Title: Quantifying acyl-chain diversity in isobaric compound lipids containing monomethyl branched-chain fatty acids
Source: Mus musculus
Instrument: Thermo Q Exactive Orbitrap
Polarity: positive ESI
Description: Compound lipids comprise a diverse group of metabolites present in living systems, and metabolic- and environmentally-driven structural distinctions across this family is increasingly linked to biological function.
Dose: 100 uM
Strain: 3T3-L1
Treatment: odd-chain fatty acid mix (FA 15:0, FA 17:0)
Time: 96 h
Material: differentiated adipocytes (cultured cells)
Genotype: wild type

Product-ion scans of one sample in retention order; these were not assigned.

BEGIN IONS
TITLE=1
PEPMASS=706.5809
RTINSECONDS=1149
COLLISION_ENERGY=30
86.096 6
184.073 100
END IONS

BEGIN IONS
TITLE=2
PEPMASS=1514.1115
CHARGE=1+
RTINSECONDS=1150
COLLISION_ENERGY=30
125.000 5
184.073 100
END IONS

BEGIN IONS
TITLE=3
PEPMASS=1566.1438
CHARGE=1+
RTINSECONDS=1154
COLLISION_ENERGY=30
124.999 5
184.073 100
END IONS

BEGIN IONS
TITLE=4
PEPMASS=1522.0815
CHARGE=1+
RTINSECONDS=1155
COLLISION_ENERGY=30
125.000 4
184.073 100
END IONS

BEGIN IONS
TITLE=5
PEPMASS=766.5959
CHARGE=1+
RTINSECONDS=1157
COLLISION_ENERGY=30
86.096 8
184.073 100
625.513 6
END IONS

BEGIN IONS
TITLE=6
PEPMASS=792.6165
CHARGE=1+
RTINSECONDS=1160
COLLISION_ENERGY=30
86.096 8
184.073 100
END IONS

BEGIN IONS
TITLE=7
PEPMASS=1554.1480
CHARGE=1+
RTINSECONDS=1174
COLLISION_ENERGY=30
124.999 5
184.073 100
185.075 5
END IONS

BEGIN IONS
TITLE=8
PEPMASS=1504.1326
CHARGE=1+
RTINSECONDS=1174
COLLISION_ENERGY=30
125.000 5
184.073 100
END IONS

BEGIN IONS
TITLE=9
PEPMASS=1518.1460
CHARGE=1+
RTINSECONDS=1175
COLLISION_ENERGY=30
184.073 100
END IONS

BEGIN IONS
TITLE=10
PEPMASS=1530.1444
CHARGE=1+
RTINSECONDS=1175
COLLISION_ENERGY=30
124.999 5
184.073 100
END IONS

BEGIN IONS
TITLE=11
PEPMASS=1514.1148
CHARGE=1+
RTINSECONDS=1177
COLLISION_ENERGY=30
124.999 6
146.981 44
184.073 100
185.077 12
251.880 6
563.504 7
564.506 11
585.485 30
586.485 20
662.049 6
709.472 17
710.474 9
768.542 19
769.553 17
END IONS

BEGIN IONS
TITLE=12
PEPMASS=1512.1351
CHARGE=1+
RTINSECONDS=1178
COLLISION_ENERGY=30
184.073 100
END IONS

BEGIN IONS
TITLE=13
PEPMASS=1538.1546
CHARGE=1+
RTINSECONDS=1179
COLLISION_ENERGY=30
124.999 5
184.073 100
END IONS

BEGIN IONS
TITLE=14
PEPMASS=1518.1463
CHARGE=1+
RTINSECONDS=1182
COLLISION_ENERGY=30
125.000 5
184.073 100
END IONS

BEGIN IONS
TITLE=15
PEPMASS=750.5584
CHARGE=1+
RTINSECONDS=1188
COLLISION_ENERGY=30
88.112 100
END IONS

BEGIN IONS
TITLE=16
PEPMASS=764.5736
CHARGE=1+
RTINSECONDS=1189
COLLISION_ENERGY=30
60.081 4
102.127 100
END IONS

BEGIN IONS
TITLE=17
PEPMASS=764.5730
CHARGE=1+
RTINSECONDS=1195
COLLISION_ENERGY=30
102.127 100
END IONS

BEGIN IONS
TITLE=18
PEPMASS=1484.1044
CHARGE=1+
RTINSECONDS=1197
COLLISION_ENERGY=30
184.073 100
END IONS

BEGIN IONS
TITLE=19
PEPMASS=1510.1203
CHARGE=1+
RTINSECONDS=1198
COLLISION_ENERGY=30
124.999 5
184.073 100
END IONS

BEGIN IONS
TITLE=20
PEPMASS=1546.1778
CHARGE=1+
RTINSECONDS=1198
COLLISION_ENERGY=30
124.999 7
184.073 100
760.579 4
END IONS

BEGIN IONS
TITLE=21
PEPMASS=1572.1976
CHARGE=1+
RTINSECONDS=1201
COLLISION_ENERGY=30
184.073 100
185.075 7
786.604 4
END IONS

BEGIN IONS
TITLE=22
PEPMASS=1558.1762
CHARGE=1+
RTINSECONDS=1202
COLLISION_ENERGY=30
184.073 100
613.027 4
1290.435 6
1514.933 4
END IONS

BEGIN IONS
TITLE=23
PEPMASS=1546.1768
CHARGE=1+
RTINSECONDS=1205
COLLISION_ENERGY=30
125.000 4
184.073 100
END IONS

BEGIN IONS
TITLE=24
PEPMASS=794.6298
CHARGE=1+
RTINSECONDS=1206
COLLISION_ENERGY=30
86.096 7
184.073 100
653.541 8
END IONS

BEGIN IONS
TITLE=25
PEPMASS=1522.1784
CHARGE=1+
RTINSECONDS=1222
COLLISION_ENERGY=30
125.000 4
184.073 100
END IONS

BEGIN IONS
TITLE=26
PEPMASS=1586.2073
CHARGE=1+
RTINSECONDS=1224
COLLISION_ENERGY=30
124.999 5
184.073 100
END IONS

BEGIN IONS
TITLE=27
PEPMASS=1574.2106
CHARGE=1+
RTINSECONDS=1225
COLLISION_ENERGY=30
184.073 100
END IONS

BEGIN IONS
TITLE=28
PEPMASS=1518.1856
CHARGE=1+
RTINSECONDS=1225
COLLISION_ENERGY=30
124.999 5
184.073 100
END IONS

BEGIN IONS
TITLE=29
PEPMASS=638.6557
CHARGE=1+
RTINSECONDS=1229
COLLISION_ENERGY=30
60.081 4
102.127 100
END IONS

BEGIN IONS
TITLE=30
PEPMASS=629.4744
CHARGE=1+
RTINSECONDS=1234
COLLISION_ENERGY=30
81.070 15
83.085 12
92.008 24
92.014 13
93.069 11
95.085 14
115.918 10
121.102 11
353.271 22
375.248 26
547.470 22
569.448 19
629.468 100
END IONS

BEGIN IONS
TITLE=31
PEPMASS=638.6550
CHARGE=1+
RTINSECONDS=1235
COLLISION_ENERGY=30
102.127 100
END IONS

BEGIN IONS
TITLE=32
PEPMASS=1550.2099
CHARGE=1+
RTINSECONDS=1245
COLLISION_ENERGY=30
124.999 4
184.073 100
788.615 5
END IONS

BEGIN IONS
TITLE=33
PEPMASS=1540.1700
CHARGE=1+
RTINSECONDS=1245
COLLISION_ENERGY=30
184.073 100
185.076 5
END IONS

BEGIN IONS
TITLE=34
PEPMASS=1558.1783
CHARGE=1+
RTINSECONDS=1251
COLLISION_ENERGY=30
124.999 4
184.073 100
185.076 5
END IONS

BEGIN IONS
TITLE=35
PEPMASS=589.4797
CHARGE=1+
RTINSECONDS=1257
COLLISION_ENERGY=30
59.531 5
62.872 5
126.948 6
238.480 6
280.588 6
288.433 6
308.293 14
589.475 100
END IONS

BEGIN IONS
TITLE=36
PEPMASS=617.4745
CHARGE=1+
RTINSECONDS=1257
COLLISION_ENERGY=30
57.070 8
71.085 10
81.070 11
83.086 7
92.011 16
109.101 7
121.100 9
212.213 7
254.043 7
271.801 7
353.268 8
535.474 11
557.447 19
617.474 100
END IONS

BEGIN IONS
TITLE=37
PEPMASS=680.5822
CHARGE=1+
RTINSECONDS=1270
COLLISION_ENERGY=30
74.096 43
88.112 53
92.009 100
115.929 30
431.209 39
432.875 33
END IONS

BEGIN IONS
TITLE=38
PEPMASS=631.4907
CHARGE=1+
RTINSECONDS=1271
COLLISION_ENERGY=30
57.070 14
71.049 12
73.068 10
92.010 11
95.086 16
158.020 10
182.145 10
227.932 11
355.282 21
381.303 15
529.328 11
543.435 18
631.494 100
END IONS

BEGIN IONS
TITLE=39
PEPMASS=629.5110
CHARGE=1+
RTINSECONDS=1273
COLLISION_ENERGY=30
69.946 4
71.049 4
92.011 16
152.071 4
200.178 4
272.817 5
492.193 4
493.500 5
531.710 6
629.513 100
END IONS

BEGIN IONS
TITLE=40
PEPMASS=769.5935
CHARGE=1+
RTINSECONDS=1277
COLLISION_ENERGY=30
57.070 19
66.053 20
67.054 22
74.096 59
81.070 37
92.009 41
93.071 19
95.085 25
96.891 19
97.074 20
205.105 22
314.129 25
769.588 100
END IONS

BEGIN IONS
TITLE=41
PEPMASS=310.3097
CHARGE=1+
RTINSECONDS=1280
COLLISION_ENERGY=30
66.991 20
97.992 18
118.945 26
250.953 25
310.307 100
END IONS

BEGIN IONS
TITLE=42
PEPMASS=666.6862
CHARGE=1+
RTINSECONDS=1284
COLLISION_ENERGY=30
60.081 4
102.127 100
END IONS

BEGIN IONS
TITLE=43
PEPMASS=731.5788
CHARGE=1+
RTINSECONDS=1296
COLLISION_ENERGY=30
57.070 9
92.010 28
109.101 13
136.869 9
163.028 10
195.100 22
345.387 10
475.339 12
489.357 21
697.647 12
731.572 100
END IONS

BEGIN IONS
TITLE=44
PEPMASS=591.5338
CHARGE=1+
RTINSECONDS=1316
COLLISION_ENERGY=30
57.070 51
67.054 56
69.070 40
71.085 41
81.070 49
83.085 57
85.101 29
92.007 30
92.012 43
95.086 85
97.101 27
109.101 59
341.699 29
591.529 100
END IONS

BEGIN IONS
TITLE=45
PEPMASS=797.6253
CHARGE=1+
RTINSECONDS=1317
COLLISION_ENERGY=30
74.096 100
191.948 34
274.205 38
421.749 35
797.619 54
END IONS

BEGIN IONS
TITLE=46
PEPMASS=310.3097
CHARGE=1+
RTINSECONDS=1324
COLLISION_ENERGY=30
56.241 5
88.199 5
88.282 5
92.009 21
103.709 5
135.221 7
310.309 100
END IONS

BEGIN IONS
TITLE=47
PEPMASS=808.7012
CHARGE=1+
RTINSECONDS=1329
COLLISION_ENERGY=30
57.070 30
67.054 34
81.069 65
95.086 99
102.128 36
109.101 38
123.117 34
135.117 31
165.165 36
535.434 51
549.487 100
568.426 43
750.089 34
764.239 36
END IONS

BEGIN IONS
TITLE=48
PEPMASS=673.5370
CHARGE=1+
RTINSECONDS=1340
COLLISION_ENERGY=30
57.070 7
71.049 7
71.085 7
81.070 10
83.085 11
92.010 11
95.086 7
369.301 9
395.313 14
417.297 15
563.497 10
577.510 9
599.496 13
673.532 100
END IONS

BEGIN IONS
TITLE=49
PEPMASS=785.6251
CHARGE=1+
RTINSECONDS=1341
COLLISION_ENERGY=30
92.009 73
220.251 73
742.493 68
785.623 100
END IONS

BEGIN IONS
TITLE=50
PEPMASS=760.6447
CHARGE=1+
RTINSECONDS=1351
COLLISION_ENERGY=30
67.054 47
81.070 58
92.009 81
95.085 68
95.133 34
107.085 63
121.100 45
135.116 58
161.019 35
169.064 34
184.073 100
238.068 31
411.211 37
489.393 85
END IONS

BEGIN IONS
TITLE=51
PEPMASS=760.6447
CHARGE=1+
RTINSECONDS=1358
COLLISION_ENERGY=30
67.054 42
69.070 29
75.987 30
81.070 79
83.086 33
92.012 77
95.086 54
107.086 30
121.101 32
135.117 48
184.074 100
489.392 35
491.407 31
519.433 40
END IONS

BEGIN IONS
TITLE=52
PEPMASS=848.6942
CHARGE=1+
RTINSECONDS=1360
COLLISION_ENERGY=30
81.070 11
81.904 8
92.011 18
95.085 11
97.101 9
103.028 11
103.035 8
164.183 9
291.152 11
355.117 10
361.895 11
653.982 11
763.615 10
848.691 100
END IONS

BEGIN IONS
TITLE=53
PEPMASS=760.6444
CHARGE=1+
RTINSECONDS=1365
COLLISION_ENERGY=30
67.054 41
80.090 31
81.070 43
83.085 33
92.012 99
93.070 51
95.086 100
121.101 37
161.996 31
184.072 47
311.256 38
547.476 44
575.503 43
672.991 33
END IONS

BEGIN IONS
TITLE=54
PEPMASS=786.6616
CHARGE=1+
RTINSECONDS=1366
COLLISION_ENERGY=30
69.070 40
81.070 82
88.112 100
93.070 42
95.085 70
121.101 68
145.100 42
184.073 69
465.388 46
END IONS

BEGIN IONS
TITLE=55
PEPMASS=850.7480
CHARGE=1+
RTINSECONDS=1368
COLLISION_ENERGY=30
70.039 34
71.085 52
81.070 82
83.085 81
85.101 41
92.007 96
92.014 100
95.085 50
109.101 59
123.117 43
259.748 45
549.482 96
577.513 63
579.508 49
END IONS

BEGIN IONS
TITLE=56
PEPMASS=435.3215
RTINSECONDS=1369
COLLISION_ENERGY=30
51.162 67
52.732 62
53.843 75
61.805 65
66.773 66
75.680 73
91.955 82
100.640 86
354.538 100
380.718 82
END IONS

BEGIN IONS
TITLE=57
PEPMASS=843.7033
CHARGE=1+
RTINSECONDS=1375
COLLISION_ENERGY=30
69.070 19
81.070 21
92.008 42
109.880 20
135.925 24
184.074 73
262.110 23
355.771 31
367.790 23
589.480 31
616.426 22
810.816 27
830.871 24
843.707 100
END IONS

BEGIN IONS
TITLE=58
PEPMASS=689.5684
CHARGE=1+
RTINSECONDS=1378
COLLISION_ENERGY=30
57.070 27
69.923 18
92.009 27
95.086 24
153.896 21
224.196 20
461.351 24
545.452 21
640.843 22
662.292 26
689.562 100
END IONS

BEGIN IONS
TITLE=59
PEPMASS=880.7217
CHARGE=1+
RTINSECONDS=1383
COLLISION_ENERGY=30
67.054 95
69.070 69
81.070 59
83.086 51
88.112 40
92.007 54
92.011 65
95.085 76
97.101 40
109.101 100
227.127 45
268.194 40
465.352 42
542.355 42
END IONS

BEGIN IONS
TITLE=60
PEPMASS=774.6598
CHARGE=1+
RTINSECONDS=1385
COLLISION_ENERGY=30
57.070 50
67.054 51
69.070 60
81.070 100
83.085 39
95.086 81
109.101 40
121.101 38
133.884 44
264.269 83
315.935 38
472.252 38
552.788 45
561.491 44
END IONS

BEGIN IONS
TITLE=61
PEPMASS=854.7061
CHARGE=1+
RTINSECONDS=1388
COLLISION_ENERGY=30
67.054 54
71.085 48
81.070 100
92.011 42
109.101 99
121.102 40
135.117 58
392.353 55
632.229 52
END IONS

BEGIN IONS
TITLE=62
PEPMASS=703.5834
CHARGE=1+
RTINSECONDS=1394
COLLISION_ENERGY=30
57.070 24
66.044 16
71.085 20
78.022 21
92.010 25
95.086 39
110.902 19
133.824 20
202.203 20
269.949 22
282.330 24
358.151 22
501.125 27
703.576 100
END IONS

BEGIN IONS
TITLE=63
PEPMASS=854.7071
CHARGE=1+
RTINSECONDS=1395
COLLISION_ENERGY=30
67.054 100
69.070 57
71.085 81
81.070 88
83.085 50
85.101 59
95.086 95
97.101 62
109.101 92
125.096 44
415.898 50
465.356 60
712.519 49
END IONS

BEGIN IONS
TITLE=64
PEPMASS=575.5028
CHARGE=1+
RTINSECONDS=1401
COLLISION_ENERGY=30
67.054 55
69.070 56
81.070 69
83.085 53
92.010 61
95.086 100
97.101 58
109.101 64
121.101 59
125.111 32
135.117 49
194.772 42
382.158 42
575.498 100
END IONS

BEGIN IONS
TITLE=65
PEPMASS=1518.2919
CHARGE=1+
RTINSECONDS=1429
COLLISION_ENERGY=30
230.370 13
239.835 13
276.641 13
403.143 13
536.474 20
563.098 14
586.877 13
757.629 77
758.628 51
783.644 99
784.648 100
1087.562 14
1138.359 14
1321.159 15
END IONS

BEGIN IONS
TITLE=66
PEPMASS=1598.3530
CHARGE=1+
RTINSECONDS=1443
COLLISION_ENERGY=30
163.915 7
293.622 7
423.200 8
543.436 11
547.471 18
548.473 14
569.454 42
570.456 25
646.580 9
797.656 86
798.668 69
823.676 95
824.677 100
835.753 10
END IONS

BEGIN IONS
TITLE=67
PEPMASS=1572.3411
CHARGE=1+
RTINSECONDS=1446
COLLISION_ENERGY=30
521.458 13
543.436 25
544.441 15
547.474 17
569.455 21
771.644 19
772.648 12
797.661 100
798.665 95
823.676 43
824.671 50
1265.275 12
1383.455 11
1386.006 11
END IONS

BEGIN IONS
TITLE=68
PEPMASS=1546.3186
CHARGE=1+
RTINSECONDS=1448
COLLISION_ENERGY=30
116.227 5
145.301 5
214.990 6
215.247 5
449.312 7
508.559 6
521.454 11
543.437 8
571.466 9
771.647 68
797.667 100
823.666 8
996.065 7
END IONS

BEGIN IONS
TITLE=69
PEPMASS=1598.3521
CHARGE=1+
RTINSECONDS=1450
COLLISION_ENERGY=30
131.133 5
184.539 6
289.411 7
543.440 12
547.470 15
569.455 23
570.456 12
797.668 60
798.668 60
823.676 91
824.528 15
824.679 100
END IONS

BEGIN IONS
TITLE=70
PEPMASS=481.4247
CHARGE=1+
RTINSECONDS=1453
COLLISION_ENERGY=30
57.070 78
71.085 82
81.069 43
83.085 51
85.101 65
88.112 100
89.115 57
92.010 40
93.037 38
95.085 52
481.431 75
END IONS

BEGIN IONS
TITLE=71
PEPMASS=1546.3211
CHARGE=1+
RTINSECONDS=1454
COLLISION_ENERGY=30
311.202 25
387.210 24
439.459 24
524.933 26
771.643 57
772.649 75
797.657 100
798.666 95
823.676 33
824.677 27
868.615 24
930.729 27
1211.217 27
1362.173 27
END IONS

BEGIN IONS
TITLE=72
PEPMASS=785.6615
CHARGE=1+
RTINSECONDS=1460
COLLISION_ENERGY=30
58.030 34
431.757 49
551.337 59
653.047 54
785.655 100
END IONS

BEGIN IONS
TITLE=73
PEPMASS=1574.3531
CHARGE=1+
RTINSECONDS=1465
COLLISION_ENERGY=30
204.020 5
271.027 4
535.474 10
557.456 8
739.943 6
785.659 60
811.676 100
1011.675 6
END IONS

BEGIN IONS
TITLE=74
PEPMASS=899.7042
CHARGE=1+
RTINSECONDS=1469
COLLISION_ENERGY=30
67.054 26
81.070 21
92.010 22
95.086 21
209.835 21
321.151 20
351.227 29
449.787 20
488.250 24
571.461 29
696.788 29
899.708 100
END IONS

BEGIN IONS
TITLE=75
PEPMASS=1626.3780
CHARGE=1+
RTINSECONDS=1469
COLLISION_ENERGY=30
130.387 6
137.394 6
164.002 8
212.354 8
583.466 16
681.608 13
811.673 53
812.679 55
837.689 100
838.699 91
1087.390 16
1125.139 14
END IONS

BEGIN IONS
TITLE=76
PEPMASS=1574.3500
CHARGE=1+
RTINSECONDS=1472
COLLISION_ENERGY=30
182.733 6
215.207 6
384.614 9
535.470 9
543.437 9
543.574 8
557.457 14
671.109 9
785.660 71
786.668 44
811.678 100
812.679 93
838.693 12
1380.417 10
END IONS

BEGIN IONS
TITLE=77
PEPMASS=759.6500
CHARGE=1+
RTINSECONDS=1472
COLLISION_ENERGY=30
57.070 29
71.085 28
85.101 15
92.011 17
95.085 23
109.101 15
327.017 15
354.714 18
495.442 22
509.453 22
517.430 20
569.244 17
693.064 21
759.643 100
END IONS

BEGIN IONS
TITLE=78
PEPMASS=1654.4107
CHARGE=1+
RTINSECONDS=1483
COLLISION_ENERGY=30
538.921 4
547.471 4
549.486 4
569.457 9
571.476 6
575.504 10
597.486 12
825.693 66
851.708 100
1086.392 4
END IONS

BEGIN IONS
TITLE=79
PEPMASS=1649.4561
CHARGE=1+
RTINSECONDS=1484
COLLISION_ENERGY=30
156.777 9
165.625 8
214.703 9
216.342 9
223.377 8
235.394 9
237.220 10
293.651 10
374.009 11
481.606 12
547.469 71
549.487 49
575.504 100
603.526 13
END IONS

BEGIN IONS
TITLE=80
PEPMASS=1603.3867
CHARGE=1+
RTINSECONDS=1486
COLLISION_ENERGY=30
254.554 7
257.833 7
302.125 8
543.441 9
571.471 22
572.471 14
580.035 10
656.910 9
799.675 53
800.681 60
825.692 98
826.696 100
835.667 11
1055.303 10
END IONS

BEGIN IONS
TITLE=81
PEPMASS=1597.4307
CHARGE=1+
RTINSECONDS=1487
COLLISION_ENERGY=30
121.100 6
123.116 5
219.209 5
222.252 5
237.220 10
483.688 6
521.455 30
523.466 26
535.473 17
547.472 38
549.486 100
561.482 7
1230.683 7
1405.016 6
END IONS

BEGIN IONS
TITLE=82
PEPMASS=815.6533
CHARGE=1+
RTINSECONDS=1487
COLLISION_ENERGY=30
56.939 96
159.153 85
200.248 81
625.318 100
END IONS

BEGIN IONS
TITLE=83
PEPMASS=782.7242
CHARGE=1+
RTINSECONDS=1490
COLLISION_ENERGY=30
57.070 39
69.070 30
71.085 31
81.070 45
82.017 29
83.085 36
85.101 28
89.014 27
92.009 37
97.963 29
123.116 28
184.074 100
539.426 32
607.254 41
END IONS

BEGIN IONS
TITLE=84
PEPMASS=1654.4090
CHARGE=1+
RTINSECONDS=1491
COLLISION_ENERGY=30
149.438 13
305.248 16
387.421 15
497.686 16
575.503 17
729.026 21
825.688 39
826.699 36
851.703 96
852.717 100
1166.595 19
1179.286 19
1340.905 22
1497.057 24
END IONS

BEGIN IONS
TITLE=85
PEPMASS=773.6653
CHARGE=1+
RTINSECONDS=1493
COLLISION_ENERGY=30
57.070 25
71.085 24
83.085 14
85.101 22
91.877 10
95.085 22
109.101 23
138.004 12
184.072 10
495.440 20
523.470 21
545.448 29
577.972 12
773.655 100
END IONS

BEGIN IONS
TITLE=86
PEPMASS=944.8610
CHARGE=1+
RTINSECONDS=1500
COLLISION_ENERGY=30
88.112 5
102.127 100
END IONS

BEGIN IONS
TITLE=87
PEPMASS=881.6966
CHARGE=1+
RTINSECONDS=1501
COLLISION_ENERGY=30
73.982 26
88.112 100
92.006 32
92.011 86
102.127 67
102.982 30
105.864 34
124.868 37
413.175 39
462.374 39
621.580 39
END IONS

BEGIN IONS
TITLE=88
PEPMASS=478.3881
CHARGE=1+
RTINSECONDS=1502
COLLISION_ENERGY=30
88.112 100
END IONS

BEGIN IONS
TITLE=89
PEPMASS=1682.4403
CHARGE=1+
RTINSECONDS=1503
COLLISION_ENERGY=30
410.196 4
472.837 4
575.502 7
583.468 6
589.517 5
597.489 8
611.505 8
619.178 5
750.069 5
839.709 79
865.718 100
1279.554 6
END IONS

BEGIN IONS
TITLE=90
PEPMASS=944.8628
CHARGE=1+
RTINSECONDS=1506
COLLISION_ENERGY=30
102.127 100
END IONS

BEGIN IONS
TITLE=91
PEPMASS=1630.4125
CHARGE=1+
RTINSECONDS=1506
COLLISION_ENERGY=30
309.153 5
549.491 9
550.556 7
557.453 9
571.472 8
583.481 6
585.484 7
599.522 6
813.690 57
814.701 48
839.708 100
840.712 82
1086.034 7
1464.151 7
END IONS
